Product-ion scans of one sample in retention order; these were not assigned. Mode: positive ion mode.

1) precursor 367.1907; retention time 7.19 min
(86.102, 403)
(97.104, 428)
(106.048, 386)
(123.115, 420)
(142.937, 353)
(167.103, 504)
(181.057, 462)
(187.147, 453)
(213.163, 453)
(215.077, 319)
(220.939, 411)
(233.156, 479)
(236.253, 411)
(263.082, 529)
(269.205, 604)
(324.330, 344)
(337.200, 411)
(342.172, 411)
(343.700, 504)
(349.232, 311)
(365.136, 487)
(367.189, 999)

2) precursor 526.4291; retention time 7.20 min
(89.064, 309)
(97.067, 309)
(107.964, 369)
(123.082, 418)
(133.087, 424)
(165.153, 333)
(175.080, 303)
(181.126, 424)
(191.179, 654)
(227.125, 309)
(238.929, 333)
(279.165, 430)
(299.192, 339)
(311.201, 369)
(313.246, 406)
(327.196, 400)
(329.210, 309)
(358.179, 333)
(361.206, 321)
(388.737, 406)
(509.410, 902)
(526.428, 999)

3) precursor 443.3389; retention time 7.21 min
(75.950, 393)
(111.121, 291)
(125.057, 456)
(129.971, 385)
(183.120, 370)
(205.111, 330)
(245.142, 417)
(252.202, 378)
(297.181, 362)
(337.222, 472)
(340.179, 417)
(347.203, 315)
(357.209, 472)
(373.275, 299)
(374.316, 330)
(390.181, 322)
(425.318, 330)
(427.296, 433)
(427.358, 519)
(441.253, 370)
(441.337, 338)
(443.343, 999)

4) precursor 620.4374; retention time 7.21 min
(133.094, 417)
(135.118, 367)
(173.097, 329)
(206.060, 348)
(239.144, 354)
(253.178, 354)
(263.224, 360)
(272.847, 360)
(277.116, 329)
(288.935, 348)
(349.176, 335)
(372.250, 367)
(391.966, 367)
(409.185, 341)
(471.339, 329)
(478.305, 329)
(523.454, 360)
(561.343, 360)
(565.333, 316)
(567.410, 323)
(618.391, 411)
(620.440, 999)

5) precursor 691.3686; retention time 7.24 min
(83.935, 150)
(95.056, 112)
(113.097, 114)
(125.099, 143)
(161.098, 141)
(198.164, 134)
(201.178, 114)
(263.204, 145)
(293.185, 114)
(313.179, 132)
(401.246, 150)
(437.348, 127)
(502.351, 228)
(535.267, 116)
(553.274, 139)
(571.415, 203)
(589.433, 192)
(669.527, 121)
(671.334, 130)
(682.360, 130)
(689.401, 130)
(691.366, 999)

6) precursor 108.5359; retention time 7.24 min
(98.513, 999)

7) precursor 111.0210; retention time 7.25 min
(87.002, 160)
(90.522, 397)
(98.513, 999)
(99.011, 461)
(99.512, 814)
(99.532, 781)
(108.516, 647)
(109.022, 160)

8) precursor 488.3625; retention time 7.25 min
(95.054, 260)
(106.082, 253)
(184.111, 267)
(187.088, 306)
(201.122, 214)
(217.085, 243)
(217.132, 236)
(218.141, 285)
(219.118, 535)
(221.140, 218)
(234.126, 260)
(241.900, 295)
(257.253, 218)
(260.156, 556)
(260.191, 229)
(261.171, 218)
(285.243, 218)
(325.222, 225)
(365.161, 236)
(423.323, 225)
(469.333, 281)
(488.365, 999)

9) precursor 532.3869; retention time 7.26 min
(109.101, 365)
(147.119, 410)
(195.114, 358)
(207.180, 343)
(208.123, 380)
(211.148, 425)
(233.117, 395)
(251.123, 395)
(275.200, 328)
(284.274, 388)
(317.053, 663)
(329.322, 485)
(371.752, 440)
(396.351, 328)
(426.745, 440)
(456.189, 477)
(460.257, 365)
(461.200, 455)
(496.048, 343)
(498.340, 611)
(522.320, 373)
(532.387, 999)

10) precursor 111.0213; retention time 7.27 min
(78.999, 810)
(79.017, 579)
(88.022, 547)
(96.111, 652)
(99.019, 999)
(99.949, 568)

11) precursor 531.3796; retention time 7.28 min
(201.091, 301)
(233.114, 285)
(235.121, 306)
(249.167, 296)
(287.153, 296)
(299.007, 255)
(299.216, 235)
(311.173, 265)
(333.110, 255)
(335.221, 240)
(372.235, 260)
(415.211, 428)
(426.093, 260)
(434.165, 296)
(477.357, 255)
(479.357, 265)
(495.389, 240)
(507.846, 240)
(508.321, 326)
(515.391, 260)
(527.640, 290)
(531.376, 999)

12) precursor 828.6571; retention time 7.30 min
(150.056, 349)
(177.109, 319)
(179.107, 313)
(179.179, 349)
(193.195, 325)
(243.218, 349)
(253.159, 337)
(302.177, 355)
(307.209, 390)
(321.219, 426)
(344.205, 414)
(359.199, 402)
(387.277, 331)
(397.379, 999)
(400.275, 307)
(415.257, 343)
(497.422, 319)
(567.377, 426)
(588.311, 426)
(824.666, 349)
(825.531, 349)
(828.656, 591)

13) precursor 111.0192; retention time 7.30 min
(88.005, 985)
(92.957, 756)
(96.008, 837)
(97.006, 810)
(99.009, 797)
(99.023, 635)
(99.079, 149)
(100.009, 486)
(109.020, 999)

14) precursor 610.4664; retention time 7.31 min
(133.097, 435)
(155.003, 526)
(187.145, 442)
(201.173, 450)
(206.774, 557)
(218.196, 534)
(225.110, 526)
(241.078, 480)
(259.121, 420)
(273.150, 450)
(301.183, 412)
(309.922, 442)
(330.242, 404)
(348.775, 541)
(355.067, 427)
(395.370, 999)
(396.369, 473)
(397.254, 420)
(489.284, 496)
(593.279, 397)
(608.362, 618)
(608.390, 404)

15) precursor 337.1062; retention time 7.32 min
(84.077, 552)
(109.099, 395)
(139.077, 432)
(169.155, 201)
(193.084, 447)
(225.137, 529)
(241.137, 298)
(255.213, 380)
(267.164, 343)
(278.246, 343)
(288.871, 320)
(292.117, 186)
(313.925, 470)
(335.249, 410)
(337.110, 999)

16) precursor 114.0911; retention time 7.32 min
(113.019, 140)
(114.093, 999)

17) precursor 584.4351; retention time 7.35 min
(133.085, 223)
(148.121, 261)
(159.061, 223)
(164.148, 245)
(189.119, 245)
(191.153, 375)
(193.128, 278)
(199.170, 211)
(213.111, 274)
(257.249, 219)
(273.100, 211)
(273.238, 215)
(373.966, 215)
(412.227, 245)
(414.170, 228)
(418.242, 215)
(428.365, 223)
(565.488, 249)
(569.310, 215)
(569.343, 219)
(581.388, 223)
(584.432, 999)

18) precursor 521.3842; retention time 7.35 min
(133.089, 696)
(146.096, 809)
(159.116, 721)
(166.089, 999)
(184.138, 683)
(185.105, 771)
(199.122, 923)
(199.142, 645)
(247.175, 721)
(260.136, 632)
(261.170, 759)
(262.151, 645)
(298.673, 708)
(367.090, 645)
(406.246, 721)
(414.765, 658)
(419.373, 746)
(439.325, 632)
(512.899, 670)
(515.344, 771)
(515.838, 721)
(519.310, 632)

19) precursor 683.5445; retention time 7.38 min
(132.046, 459)
(184.070, 500)
(225.119, 475)
(227.143, 442)
(278.223, 475)
(309.275, 434)
(326.262, 491)
(341.213, 475)
(353.276, 426)
(354.271, 483)
(369.199, 467)
(395.338, 418)
(412.848, 450)
(494.332, 442)
(558.105, 450)
(634.459, 418)
(647.439, 434)
(679.460, 663)
(680.906, 524)
(681.441, 999)
(681.479, 434)
(681.536, 450)

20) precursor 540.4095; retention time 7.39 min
(97.102, 349)
(101.063, 454)
(108.090, 608)
(133.087, 335)
(137.105, 447)
(180.918, 398)
(189.127, 370)
(207.163, 384)
(215.153, 482)
(291.206, 342)
(303.208, 412)
(317.280, 356)
(328.215, 370)
(371.222, 391)
(438.230, 363)
(443.338, 433)
(496.393, 405)
(498.486, 356)
(507.370, 342)
(532.316, 433)
(538.390, 349)
(540.403, 999)

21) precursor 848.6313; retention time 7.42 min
(89.060, 334)
(117.089, 341)
(127.146, 220)
(131.074, 227)
(133.085, 472)
(179.125, 272)
(193.106, 207)
(282.162, 227)
(285.277, 320)
(286.184, 203)
(288.205, 207)
(313.213, 227)
(357.268, 248)
(363.207, 227)
(377.117, 279)
(433.200, 210)
(465.336, 269)
(546.277, 231)
(589.343, 214)
(809.001, 334)
(845.825, 286)
(848.624, 999)

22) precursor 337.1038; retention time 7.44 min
(90.976, 470)
(149.134, 470)
(169.188, 427)
(223.169, 324)
(224.126, 802)
(233.226, 316)
(268.875, 393)
(273.166, 350)
(275.286, 324)
(283.155, 376)
(290.220, 538)
(292.273, 376)
(321.115, 222)
(321.274, 452)
(324.244, 273)
(337.109, 999)

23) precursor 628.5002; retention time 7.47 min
(121.059, 549)
(128.112, 491)
(131.065, 516)
(133.090, 557)
(157.099, 475)
(158.963, 557)
(171.118, 483)
(177.112, 827)
(199.150, 672)
(213.140, 500)
(218.161, 516)
(256.173, 516)
(259.153, 508)
(411.365, 884)
(412.354, 590)
(415.246, 999)
(437.343, 802)
(439.335, 508)
(484.336, 532)
(607.441, 581)
(613.410, 500)
(628.508, 532)

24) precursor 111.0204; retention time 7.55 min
(97.952, 999)
(99.011, 935)

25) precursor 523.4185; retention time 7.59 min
(87.040, 351)
(89.060, 672)
(94.930, 392)
(99.112, 363)
(117.096, 363)
(127.147, 369)
(133.086, 666)
(133.104, 410)
(142.045, 327)
(175.099, 387)
(177.111, 345)
(207.137, 339)
(209.116, 399)
(221.135, 648)
(283.263, 511)
(285.275, 494)
(285.298, 321)
(309.212, 369)
(327.203, 999)
(376.331, 351)
(381.757, 327)
(447.118, 321)

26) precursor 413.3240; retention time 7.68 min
(93.068, 215)
(158.961, 192)
(163.111, 158)
(187.150, 215)
(227.125, 238)
(288.911, 169)
(313.295, 150)
(324.842, 200)
(327.186, 234)
(332.323, 161)
(340.351, 188)
(382.724, 200)
(387.273, 177)
(388.216, 173)
(394.346, 161)
(395.334, 154)
(396.259, 173)
(397.265, 192)
(397.301, 146)
(411.311, 258)
(411.364, 400)
(413.329, 999)

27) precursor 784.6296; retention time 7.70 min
(117.087, 103)
(133.106, 111)
(137.129, 165)
(149.134, 170)
(161.124, 95)
(175.151, 103)
(184.076, 112)
(203.179, 106)
(229.203, 101)
(234.116, 116)
(243.219, 121)
(247.235, 101)
(253.118, 99)
(298.986, 104)
(371.231, 179)
(397.382, 593)
(399.384, 101)
(416.228, 98)
(503.354, 98)
(591.478, 103)
(731.471, 121)
(784.623, 999)

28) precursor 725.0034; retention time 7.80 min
(109.099, 348)
(125.081, 320)
(133.086, 375)
(161.043, 348)
(169.082, 320)
(190.167, 337)
(257.236, 331)
(300.224, 342)
(317.705, 423)
(352.240, 358)
(366.264, 353)
(378.207, 380)
(398.379, 337)
(433.213, 358)
(659.393, 380)
(694.447, 358)
(694.937, 337)
(721.957, 999)
(722.467, 489)
(722.509, 418)
(722.932, 570)
(723.478, 771)

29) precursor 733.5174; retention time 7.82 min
(89.058, 315)
(124.034, 264)
(127.153, 273)
(131.072, 277)
(133.086, 634)
(215.141, 298)
(240.964, 256)
(244.849, 239)
(250.210, 239)
(298.168, 294)
(347.256, 252)
(409.209, 239)
(413.279, 243)
(435.819, 256)
(483.370, 332)
(603.354, 256)
(607.482, 248)
(672.988, 285)
(709.413, 243)
(730.563, 999)
(731.476, 281)
(731.560, 458)

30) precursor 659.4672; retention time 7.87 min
(89.059, 348)
(111.083, 326)
(117.106, 337)
(149.040, 420)
(163.111, 359)
(178.118, 381)
(205.017, 348)
(311.155, 359)
(339.321, 331)
(349.161, 397)
(357.342, 397)
(401.321, 397)
(414.818, 348)
(465.337, 403)
(617.425, 403)
(625.443, 414)
(628.405, 999)
(636.875, 320)
(637.984, 337)
(656.407, 519)
(656.941, 469)
(657.894, 392)

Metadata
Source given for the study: Homo sapiens
MS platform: maXis
Preparation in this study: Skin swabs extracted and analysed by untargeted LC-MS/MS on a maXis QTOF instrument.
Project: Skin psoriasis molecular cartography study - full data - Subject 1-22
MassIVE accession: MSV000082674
